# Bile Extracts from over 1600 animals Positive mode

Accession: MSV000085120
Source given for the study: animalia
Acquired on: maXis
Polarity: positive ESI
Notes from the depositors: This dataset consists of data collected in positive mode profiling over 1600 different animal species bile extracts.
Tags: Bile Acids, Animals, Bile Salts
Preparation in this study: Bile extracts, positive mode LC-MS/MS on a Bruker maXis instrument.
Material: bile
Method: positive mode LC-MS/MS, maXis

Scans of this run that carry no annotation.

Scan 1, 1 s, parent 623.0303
> 540.0053=100
> 623.0317=87
> 477.9907=42
> 558.0173=37
> 475.9942=26
> 393.9699=22
> 455.9873=20
> 413.9758=17
> 415.9681=16
> 331.9541=14
> 541.0087=13
> 289.9425=8
> 351.9590=8
> 457.9830=6
> 333.9483=6
> 290.9293=6
> 329.9570=6
> 478.9760=5
> 353.9556=5
> 559.0137=5
> 352.9476=5
> 395.9697=5

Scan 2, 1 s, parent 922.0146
> 922.0162=100
> 301.1404=30
> 302.1437=7
> 789.9879=4
> 301.0829=3
> 644.0053=3
> 711.9414=2
> 677.9562=2
> 432.8210=2
> 789.8813=2
> 759.4676=1

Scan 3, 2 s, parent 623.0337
> 540.0065=100
> 623.0317=89
> 477.9891=41
> 558.0154=37
> 393.9698=22
> 455.9856=21
> 475.9932=21
> 415.9701=17
> 413.9768=16
> 331.9531=13
> 541.0084=11
> 351.9594=9
> 289.9404=7
> 457.9839=7
> 287.9463=6
> 125.9934=5
> 291.9380=5
> 559.0163=5
> 329.9559=5
> 290.9245=5
> 395.9661=5
> 353.9536=5

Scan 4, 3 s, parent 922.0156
> 922.0169=100
> 301.1413=19
> 302.1447=4
> 789.9727=2
> 333.3590=1

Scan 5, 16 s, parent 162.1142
> 162.1145=100
> 102.0957=77
> 103.0413=72
> 102.0710=9
> 104.0491=6
> 102.0430=5

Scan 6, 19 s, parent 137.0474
> 137.0474=100
> 110.0370=49
> 119.0361=41
> 120.0381=12
> 118.0673=3
> 121.0255=3
> 98.0405=3
> 128.0444=3

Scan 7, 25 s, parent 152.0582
> 135.0336=100
> 110.0354=71
> 152.0614=49
> 128.0485=25
> 107.0401=17
> 109.0551=12
> 111.0400=8
> 134.0500=8
> 109.9911=6
> 136.0308=6
> 124.0399=5
> 110.0710=5
> 98.0319=5

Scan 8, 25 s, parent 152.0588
> 135.0313=100
> 110.0391=76
> 152.0580=36
> 109.0518=18
> 107.0371=17
> 136.0250=14
> 128.0407=12
> 124.0535=7
> 134.0443=6
> 112.1144=6

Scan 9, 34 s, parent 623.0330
> 540.0069=100
> 623.0298=88
> 477.9851=36
> 558.0172=34
> 393.9706=21
> 455.9894=19
> 475.9934=18
> 415.9712=17
> 331.9524=14
> 541.0076=14
> 413.9755=12
> 289.9450=10
> 457.9839=7
> 351.9572=7
> 478.9804=6
> 353.9536=5
> 291.9388=5
> 329.9641=5
> 290.9279=4
> 287.9437=4
> 373.9594=4
> 395.9651=4

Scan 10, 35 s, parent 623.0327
> 540.0053=100
> 623.0323=88
> 477.9865=38
> 558.0158=27
> 475.9950=24
> 393.9690=24
> 455.9888=21
> 415.9685=16
> 413.9778=14
> 331.9515=12
> 351.9614=12
> 541.0056=11
> 457.9801=8
> 353.9565=7
> 559.0191=6
> 289.9449=6
> 287.9458=5
> 290.9283=5
> 125.9935=5
> 395.9626=4
> 311.9496=4
> 245.9370=4

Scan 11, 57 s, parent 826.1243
> 622.0313=100
> 188.0710=46
> 205.0990=19
> 623.0373=15
> 621.9086=7
> 146.0621=5
> 189.0756=5
> 159.1002=3
> 624.0329=3
> 540.0084=3
> 160.0974=3
> 353.9625=2
> 301.1445=2

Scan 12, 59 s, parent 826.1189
> 622.0309=100
> 188.0716=65
> 623.0297=17
> 205.0967=13
> 189.0719=11
> 621.9354=8
> 146.0654=4
> 203.0553=4
> 539.9988=3
> 159.0917=3
> 624.0353=3
> 621.7939=2

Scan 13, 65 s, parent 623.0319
> 540.0071=100
> 623.0312=91
> 477.9874=40
> 558.0159=34
> 393.9697=24
> 475.9940=22
> 455.9892=18
> 413.9767=15
> 415.9705=14
> 331.9533=13
> 541.0093=11
> 351.9607=9
> 289.9451=8
> 478.9869=7
> 353.9561=7
> 457.9809=6
> 291.9395=5
> 287.9489=5
> 329.9594=5
> 373.9603=5
> 269.9392=5
> 395.9650=5

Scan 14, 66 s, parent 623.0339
> 540.0065=100
> 623.0339=96
> 477.9881=36
> 558.0156=34
> 393.9702=24
> 475.9952=24
> 455.9867=19
> 415.9726=15
> 541.0074=14
> 331.9554=13
> 413.9770=11
> 351.9568=10
> 289.9404=7
> 457.9843=6
> 125.9937=5
> 353.9532=5
> 291.9391=5
> 395.9661=5
> 290.9267=5
> 373.9686=5
> 478.9785=5
> 311.9472=4

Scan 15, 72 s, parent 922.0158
> 922.0215=100
> 301.1369=14
> 789.9857=4
> 302.1397=2
> 453.9685=1
> 302.0453=1
> 622.0287=1
> 244.9975=1
> 507.1862=1

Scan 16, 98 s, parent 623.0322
> 540.0061=100
> 623.0322=89
> 477.9895=39
> 558.0168=34
> 475.9934=24
> 393.9697=22
> 455.9872=18
> 415.9732=14
> 413.9760=14
> 331.9515=12
> 351.9612=11
> 541.0060=11
> 289.9442=9
> 478.9844=7
> 457.9819=6
> 291.9397=5
> 269.9381=5
> 290.9309=5
> 395.9665=5
> 353.9509=5
> 373.9649=4
> 125.9913=4

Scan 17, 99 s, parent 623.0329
> 540.0049=100
> 623.0323=90
> 477.9902=39
> 558.0164=32
> 475.9941=24
> 393.9698=21
> 455.9891=20
> 413.9768=17
> 541.0095=13
> 415.9713=12
> 331.9494=10
> 351.9589=10
> 289.9435=7
> 353.9547=6
> 457.9833=6
> 290.9304=5
> 478.9872=5
> 291.9375=5
> 245.9394=4
> 352.9456=4
> 373.9619=4
> 329.9563=4

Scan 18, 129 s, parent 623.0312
> 540.0059=100
> 623.0318=90
> 477.9866=41
> 558.0157=30
> 475.9944=27
> 393.9684=23
> 455.9872=20
> 415.9730=19
> 331.9521=13
> 541.0106=13
> 413.9779=13
> 351.9593=10
> 289.9460=8
> 457.9825=7
> 287.9474=7
> 353.9555=6
> 478.9894=6
> 373.9658=6
> 290.9256=5
> 311.9494=5
> 559.0161=5
> 333.9503=5

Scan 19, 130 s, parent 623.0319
> 540.0071=100
> 623.0315=94
> 477.9886=41
> 558.0146=35
> 455.9890=26
> 393.9693=25
> 475.9946=25
> 413.9784=18
> 415.9710=17
> 331.9529=14
> 541.0114=14
> 351.9589=11
> 289.9428=7
> 353.9564=7
> 457.9839=6
> 333.9479=6
> 269.9389=6
> 478.9908=5
> 287.9458=5
> 395.9622=5
> 559.0098=5
> 373.9657=5

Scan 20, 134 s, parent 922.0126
> 922.0167=100
> 301.1385=11
> 790.0034=4
> 302.1377=2
> 677.9482=2
> 245.1280=2
> 401.1027=1
> 789.9208=1
> 153.9859=1
> 761.7017=1
> 182.0554=1
> 836.1488=1

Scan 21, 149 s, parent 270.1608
> 270.1620=100
> 268.1454=11
> 129.1043=8
> 187.1171=7
> 244.1743=6
> 127.0762=6
> 207.1177=5
> 177.0602=5
> 258.0271=5
> 110.0672=5
> 151.0624=5
> 148.0556=4
> 132.0104=4
> 143.0819=4
> 166.0582=4
> 255.1371=4
> 116.0776=4
> 190.9610=4

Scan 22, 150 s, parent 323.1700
> 192.1030=100
> 164.1094=63
> 132.0795=45
> 182.0932=39
> 186.0849=25
> 95.0908=13
> 140.0830=12
> 138.0925=11
> 136.1159=8
> 136.0885=7
> 193.1027=6
> 165.1019=6
> 192.0586=4
> 194.1096=4
> 181.0974=4
> 123.0861=4
> 120.0821=4
> 187.0901=4
> 193.0683=3
> 133.0824=3
> 183.1012=3
> 261.1664=3

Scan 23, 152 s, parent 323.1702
> 192.1035=100
> 164.1086=78
> 132.0791=47
> 182.0934=33
> 186.0862=21
> 193.1062=19
> 95.0886=9
> 140.0802=8
> 136.0903=8
> 138.0947=7
> 165.1134=5
> 183.0776=5
> 192.0487=4
> 133.0825=4
> 192.0246=4
> 183.0961=4
> 136.1134=4
> 155.1015=3
> 271.0971=3
> 206.0705=3
> 166.0944=3
> 103.0544=3

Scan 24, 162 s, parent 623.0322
> 540.0068=100
> 623.0327=92
> 477.9892=37
> 558.0176=34
> 475.9935=25
> 393.9696=25
> 455.9860=19
> 415.9716=16
> 413.9748=14
> 541.0102=13
> 331.9550=12
> 457.9835=8
> 289.9422=8
> 351.9587=8
> 353.9514=6
> 290.9263=5
> 373.9638=5
> 333.9488=5
> 291.9431=5
> 478.9843=5
> 395.9724=4
> 311.9509=4

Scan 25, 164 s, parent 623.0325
> 540.0051=100
> 623.0305=96
> 477.9880=34
> 558.0184=33
> 475.9950=23
> 393.9679=20
> 455.9875=18
> 413.9757=13
> 415.9723=12
> 541.0099=10
> 331.9521=9
> 351.9597=8
> 289.9439=7
> 457.9810=6
> 559.0164=6
> 291.9409=4
> 478.9849=4
> 287.9454=4
> 269.9377=4
> 125.9930=4
> 413.9351=4
> 353.9499=4

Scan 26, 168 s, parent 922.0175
> 922.0125=100
> 301.1429=15
> 789.9931=4
> 301.0590=2
> 453.9496=2
> 356.2016=2
> 301.0875=2
> 234.1374=2
> 302.1352=2
> 618.1292=2
> 247.9082=2
> 831.8476=2
> 303.1364=2
> 583.0920=2
> 360.9300=1
> 383.0838=1
> 547.2675=1
> 668.4146=1
> 217.0759=1
> 326.1675=1
> 527.2463=1
> 737.8343=1

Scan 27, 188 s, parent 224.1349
> 125.0848=100
> 110.0621=96
> 204.0967=76
> 166.0838=65
> 126.0895=49
> 149.0205=34
> 124.0789=34
> 221.1352=32
> 161.1059=31
> 120.0830=30
> 147.0863=29
> 207.1173=29
> 209.0998=28
> 148.0961=28
> 150.0948=28
> 206.1091=27
> 175.0952=25
> 180.1079=25
> 205.1024=24
> 134.0589=24
> 178.0909=23
> 130.0724=23

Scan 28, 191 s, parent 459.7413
> 229.1537=100
> 129.1052=58
> 120.0770=27
> 201.1172=27
> 155.0857=23
> 112.0906=18
> 230.1184=17
> 157.1090=16
> 110.0764=16
> 215.1506=16
> 230.1737=15
> 127.0891=14
> 287.1576=14
> 195.0766=14
> 102.0582=14
> 301.0966=14
> 361.1849=13
> 258.1441=13
> 136.0816=12
> 221.1310=12
> 213.0820=12
> 227.0925=11

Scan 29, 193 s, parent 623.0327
> 540.0063=100
> 623.0316=94
> 477.9884=43
> 558.0164=32
> 475.9975=30
> 393.9689=28
> 455.9868=25
> 413.9771=18
> 415.9712=17
> 331.9546=17
> 541.0087=16
> 351.9608=11
> 289.9422=9
> 329.9567=7
> 457.9822=7
> 373.9631=6
> 333.9467=6
> 204.9761=6
> 290.9258=6
> 287.9460=6
> 478.9792=5
> 353.9585=5

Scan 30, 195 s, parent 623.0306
> 540.0059=100
> 623.0325=95
> 477.9865=40
> 558.0156=33
> 393.9708=25
> 475.9949=24
> 455.9867=18
> 415.9713=16
> 331.9517=13
> 413.9779=13
> 541.0154=12
> 351.9588=10
> 353.9545=7
> 289.9412=6
> 290.9280=6
> 457.9889=6
> 559.0195=5
> 287.9492=5
> 309.9525=5
> 352.9488=4
> 125.9945=4
> 478.9761=4

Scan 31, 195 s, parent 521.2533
> 187.1089=100
> 225.0988=60
> 338.1779=29
> 270.1078=20
> 120.0855=13
> 188.1076=11
> 226.0984=10
> 339.1871=7
> 500.2162=6
> 389.1794=6
> 129.1029=6
> 417.1844=5
> 197.1315=5
> 207.0865=5
> 519.2313=4
> 215.1397=4
> 518.1821=4
> 263.1324=4
> 197.1067=3
> 344.2250=3
> 110.0722=3
> 201.1227=3

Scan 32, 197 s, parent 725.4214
> 498.2934=100
> 200.1419=28
> 308.1954=26
> 499.2856=19
> 401.2232=19
> 228.1344=18
> 183.1502=15
> 211.1455=13
> 622.0369=13
> 326.1707=11
> 325.1873=11
> 409.2267=11
> 201.1315=10
> 299.1578=9
> 120.0810=9
> 540.2974=9
> 498.1315=8
> 409.2628=8
> 401.1772=8
> 500.2733=7
> 383.2417=6
> 498.1748=6

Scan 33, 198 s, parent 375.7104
> 136.0764=100
> 263.1406=88
> 235.1441=44
> 129.1050=33
> 226.1509=31
> 257.1265=17
> 120.0841=13
> 264.1428=11
> 285.1221=9
> 175.1219=9
> 137.0793=9
> 195.1102=7
> 215.1419=7
> 258.1152=6
> 257.0980=6
> 236.1473=5
> 130.0644=5
> 110.0712=5
> 130.0960=5
> 254.1443=5
> 265.1451=5
> 227.1631=5

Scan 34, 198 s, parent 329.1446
> 191.0544=100
> 327.0783=79
> 233.0385=68
> 152.0649=57
> 229.1010=47
> 204.0636=44
> 251.0475=43
> 153.0632=40
> 215.0274=38
> 110.0765=31
> 192.0637=29
> 200.1413=23
> 141.0975=22
> 206.0782=21
> 164.0705=20
> 327.0196=20
> 136.0825=19
> 253.1647=19
> 154.0820=18
> 168.0543=18
> 236.0839=17
> 256.0907=16

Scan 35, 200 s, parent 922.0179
> 922.0169=100
> 301.1435=20
> 302.1406=4
> 789.9926=3
> 790.9340=2
> 262.1126=2
> 682.2899=2
> 227.0583=2
> 791.0176=2
> 854.4031=2
> 296.1499=2
> 464.2589=2
> 653.0643=2
> 387.2108=2
> 414.1408=2
> 871.2362=2
> 479.2276=2
> 512.5651=2
> 227.1310=2
> 907.3547=2
> 920.4074=2
> 513.9764=2

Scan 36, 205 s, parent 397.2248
> 173.1302=100
> 129.1044=33
> 226.1199=29
> 244.1293=27
> 391.1960=19
> 201.1269=16
> 120.0841=15
> 373.1908=14
> 304.1667=12
> 233.1654=12
> 209.0935=11
> 199.0739=10
> 174.1348=9
> 197.1692=9
> 261.1557=9
> 203.1420=7
> 295.1636=7
> 152.1411=7
> 227.1082=7
> 374.1883=7
> 363.2022=6
> 128.1098=6

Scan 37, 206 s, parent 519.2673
> 195.0889=100
> 167.0943=32
> 178.0623=27
> 369.2118=25
> 233.1518=21
> 387.2245=20
> 308.1730=19
> 272.1607=19
> 155.0838=18
> 256.1259=18
> 215.1383=18
> 132.1036=13
> 228.1330=12
> 110.0719=12
> 210.1255=11
> 344.1413=11
> 196.0931=9
> 503.1952=8
> 238.1156=7
> 423.1998=7
> 370.2189=7
> 263.1543=7

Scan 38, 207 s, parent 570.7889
> 225.0988=100
> 286.1736=94
> 169.0993=78
> 338.1793=46
> 215.1388=34
> 270.1044=24
> 141.1015=24
> 208.0809=21
> 227.1074=21
> 339.1823=19
> 120.0812=16
> 197.1061=16
> 231.1129=16
> 225.0449=16
> 136.0772=15
> 226.0921=15
> 500.2328=15
> 189.1212=14
> 518.2362=13
> 338.1378=12
> 389.1718=12
> 175.1172=11

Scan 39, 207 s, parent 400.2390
> 120.0830=100
> 173.1298=82
> 143.1216=63
> 185.0932=44
> 129.1037=31
> 157.0995=28
> 226.1165=24
> 255.1440=21
> 272.1699=17
> 209.0910=17
> 199.0714=14
> 171.1134=13
> 201.1188=13
> 174.1292=13
> 244.1315=13
> 212.1377=12
> 158.0950=11
> 175.1131=11
> 227.1030=11
> 298.1692=11
> 374.1837=10
> 375.0807=10

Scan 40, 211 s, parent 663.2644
> 343.1241=100
> 325.1123=86
> 344.1316=16
> 281.1186=11
> 326.1148=11
> 304.1115=11
> 303.1346=10
> 143.1183=8
> 299.1353=8
> 286.1711=7
> 161.1281=6
> 257.1163=6
> 129.1031=5
> 343.0256=5
> 345.1314=5
> 120.0863=5
> 282.1175=5
> 258.1265=5
> 209.0807=4
> 237.1241=4
> 469.2825=4
> 536.1620=4

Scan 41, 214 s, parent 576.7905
> 258.1092=100
> 129.0694=79
> 120.0830=51
> 102.0573=47
> 201.0876=39
> 329.1516=29
> 173.0973=23
> 101.0726=23
> 518.3136=20
> 157.1384=20
> 110.0769=19
> 269.1230=17
> 259.1052=17
> 575.2881=16
> 279.1737=13
> 203.1127=13
> 301.1382=13
> 129.1085=11
> 326.1711=11
> 197.1340=11
> 112.0908=10
> 155.0849=10

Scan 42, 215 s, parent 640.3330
> 187.1458=100
> 263.1402=49
> 226.1578=42
> 120.0853=20
> 215.1434=20
> 316.1176=19
> 488.2856=17
> 330.1633=17
> 188.1498=17
> 136.0751=16
> 317.1188=16
> 512.2403=15
> 245.0714=14
> 264.1334=14
> 207.1218=14
> 235.1118=13
> 489.2938=12
> 226.1197=12
> 227.1451=11
> 263.0919=11
> 364.1544=11
> 513.2659=10

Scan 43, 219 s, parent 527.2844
> 297.2208=100
> 255.2090=70
> 279.2120=70
> 267.2105=49
> 159.1188=46
> 141.0176=43
> 315.2312=42
> 285.2176=41
> 147.1197=38
> 273.2220=33
> 171.1182=29
> 197.1329=27
> 133.1050=27
> 145.1035=26
> 157.1035=25
> 298.2241=23
> 129.1037=23
> 280.2161=22
> 173.1341=21
> 256.2186=20
> 316.2325=18
> 161.1353=17

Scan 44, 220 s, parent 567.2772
> 391.2459=100
> 392.2451=31
> 129.1023=13
> 217.0343=11
> 120.0835=10
> 567.2786=10
> 197.1335=7
> 255.2078=7
> 215.1406=7
> 392.2073=6
> 157.0952=6
> 215.0884=5
> 391.1625=5
> 175.1175=5
> 393.2434=5
> 373.2398=5
> 200.1395=5
> 136.0793=4
> 169.1002=4
> 110.1041=4
> 433.2735=4
> 199.0083=4

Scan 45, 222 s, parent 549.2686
> 373.2345=100
> 549.2679=84
> 374.2417=20
> 120.0836=13
> 129.1028=11
> 199.0200=9
> 414.2595=5
> 183.1089=5
> 173.1243=5
> 392.2548=4
> 315.2364=4
> 163.0031=4
> 175.1146=4
> 172.1084=4
> 233.0928=4
> 233.1471=4
> 189.0933=3
> 316.1505=3
> 356.1376=3
> 159.0893=3
> 391.2561=3
> 230.1053=3

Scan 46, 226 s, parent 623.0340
> 623.0324=100
> 540.0058=92
> 477.9892=35
> 558.0175=33
> 393.9689=22
> 455.9884=19
> 475.9923=19
> 415.9724=13
> 413.9747=13
> 541.0129=12
> 331.9533=12
> 351.9624=7
> 457.9825=6
> 289.9438=6
> 395.9624=5
> 559.0209=5
> 290.9292=5
> 478.9889=4
> 311.9445=4
> 248.9749=4
> 269.9394=4
> 287.9430=4

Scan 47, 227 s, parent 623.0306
> 540.0069=100
> 623.0314=87
> 477.9872=40
> 558.0159=33
> 393.9667=24
> 475.9899=23
> 455.9834=17
> 413.9736=15
> 331.9506=13
> 415.9701=12
> 541.0065=12
> 351.9584=8
> 289.9420=8
> 269.9398=6
> 353.9543=6
> 287.9516=6
> 395.9694=5
> 457.9843=5
> 559.0204=5
> 291.9392=5
> 373.9587=5
> 352.9430=5

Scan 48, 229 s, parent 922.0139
> 922.0123=100
> 301.1383=13
> 560.2662=4
> 554.2435=4
> 462.2678=3
> 337.2456=3
> 359.1682=2
> 560.2337=2
> 538.1924=2
> 184.0660=2
> 506.2209=2
> 789.9827=2
> 572.2453=2
> 338.2397=2
> 607.1542=2
> 573.2456=2
> 518.2192=2
> 568.2433=2
> 261.1001=2
> 265.1277=2
> 492.7652=2
> 172.1021=2

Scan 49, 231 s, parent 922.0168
> 922.0135=100
> 301.1391=7
> 677.9803=3
> 185.1636=3
> 198.1281=3
> 789.9977=3
> 229.1581=2
> 496.2516=2
> 112.0762=2
> 293.1454=2
> 545.9383=2
> 302.1527=2
> 197.1231=2
> 303.1213=2
> 225.1291=2
> 656.2764=2
> 427.2455=2
> 187.1014=2
> 321.1035=2
> 385.0008=2
> 206.0734=2
> 422.2051=2

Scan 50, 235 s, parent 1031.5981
> 462.2621=100
> 463.2711=43
> 480.2771=23
> 337.2542=16
> 464.2666=10
> 481.2729=10
> 516.2987=8
> 215.1459=8
> 496.2745=7
> 478.2613=7
> 560.2620=6
> 382.1944=6
> 126.0232=6
> 317.1243=5
> 199.1475=5
> 314.1432=5
> 187.0900=5
> 394.1873=5
> 480.2178=5
> 1027.5229=5
> 561.2601=4
> 858.3568=4

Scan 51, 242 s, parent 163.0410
> 135.0458=100
> 163.0418=77
> 133.0274=50
> 105.0337=25
> 138.0335=15
> 134.0341=11
> 138.0119=8
> 120.0263=5
> 134.9991=5
> 136.0493=4
> 139.0164=4
> 134.9837=4

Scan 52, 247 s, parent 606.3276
> 358.1765=100
> 359.1801=45
> 606.3270=45
> 166.0885=14
> 481.2433=10
> 482.2379=8
> 360.1773=7
> 168.0999=6
> 256.1480=3
> 148.0737=3
> 357.1697=3
> 411.2009=3
> 187.1547=2
> 277.1314=2
> 409.2287=2
> 112.0834=2
> 110.0723=2
> 313.0745=2
> 482.1814=2
> 180.1153=2
> 356.1598=2
> 484.1811=2

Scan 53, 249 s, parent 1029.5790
> 462.2655=100
> 480.2754=51
> 498.2860=35
> 463.2682=28
> 516.2964=14
> 481.2793=13
> 337.2505=12
> 499.2892=9
> 464.2669=7
> 478.2598=4
> 517.2994=4
> 482.2769=3
> 338.2542=3
> 500.2867=2
> 514.2811=2

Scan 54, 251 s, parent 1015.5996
> 462.2649=100
> 480.2762=34
> 463.2695=32
> 498.2851=19
> 337.2514=17
> 481.2778=13
> 464.2710=11
> 516.2995=7
> 499.2867=5
> 482.2800=4
> 338.2525=3
> 319.2364=3
> 465.2717=3
> 126.0212=2

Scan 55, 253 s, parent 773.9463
> 462.2654=100
> 480.2759=57
> 463.2686=30
> 498.2862=27
> 337.2514=19
> 481.2798=18
> 516.2969=10
> 464.2672=9
> 499.2903=9
> 482.2795=5
> 338.2541=5
> 319.2414=4
> 517.3005=3
> 500.2899=3
> 126.0248=2

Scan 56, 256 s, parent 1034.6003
> 480.2760=100
> 498.2874=91
> 462.2653=80
> 516.2975=48
> 1031.5944=44
> 481.2803=33
> 499.2891=29
> 463.2697=27
> 1032.5981=27
> 517.3016=16
> 482.2763=10
> 500.2892=9
> 464.2671=9
> 337.2521=6
> 518.3012=5
> 1034.5966=5
> 1013.5839=4
> 1014.5931=3
> 483.2790=3

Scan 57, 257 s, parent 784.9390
> 462.2656=100
> 538.2814=98
> 480.2766=75
> 539.2839=30
> 463.2632=28
> 498.2861=27
> 481.2819=25
> 520.2698=21
> 337.2514=19
> 516.2979=10
> 540.2863=10
> 464.2668=10
> 319.2436=9
> 521.2746=9
> 499.2862=8
> 482.2796=7
> 413.2669=5
> 227.1785=5
> 502.2603=5
> 199.1850=4
> 338.2545=4
> 208.0647=3

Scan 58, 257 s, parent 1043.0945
> 480.2776=100
> 538.2795=96
> 498.2879=89
> 462.2654=76
> 516.2965=48
> 1031.6014=33
> 499.2918=29
> 481.2828=28
> 463.2693=23
> 539.2823=23
> 1032.6077=16
> 517.2993=15
> 464.2791=11
> 520.2754=10
> 482.2768=10
> 500.2914=9
> 540.2874=9
> 1033.6057=9
> 337.2484=7
> 480.1818=6
> 518.3120=5
> 533.3191=5

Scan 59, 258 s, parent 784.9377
> 462.2646=100
> 538.2782=94
> 480.2765=61
> 463.2707=29
> 337.2542=29
> 539.2825=24
> 481.2790=22
> 498.2868=19
> 520.2710=15
> 464.2745=12
> 516.2990=10
> 499.2987=9
> 482.2822=9
> 502.2611=7
> 484.2510=7
> 538.1545=6
> 227.1782=6
> 521.2706=6
> 540.2780=6
> 500.2958=5
> 338.2623=5
> 541.2825=5

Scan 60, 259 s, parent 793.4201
> 462.2669=100
> 538.2819=62
> 480.2743=56
> 337.2534=36
> 520.2746=30
> 463.2767=30
> 560.2659=28
> 499.2878=26
> 539.2958=25
> 464.2668=24
> 481.2534=22
> 500.1930=19
> 462.2051=16
> 463.2116=13
> 516.2910=13
> 498.2908=13
> 339.2628=11
> 539.2506=10
> 554.2725=10
> 560.2241=10
> 482.3019=10
> 489.2949=10
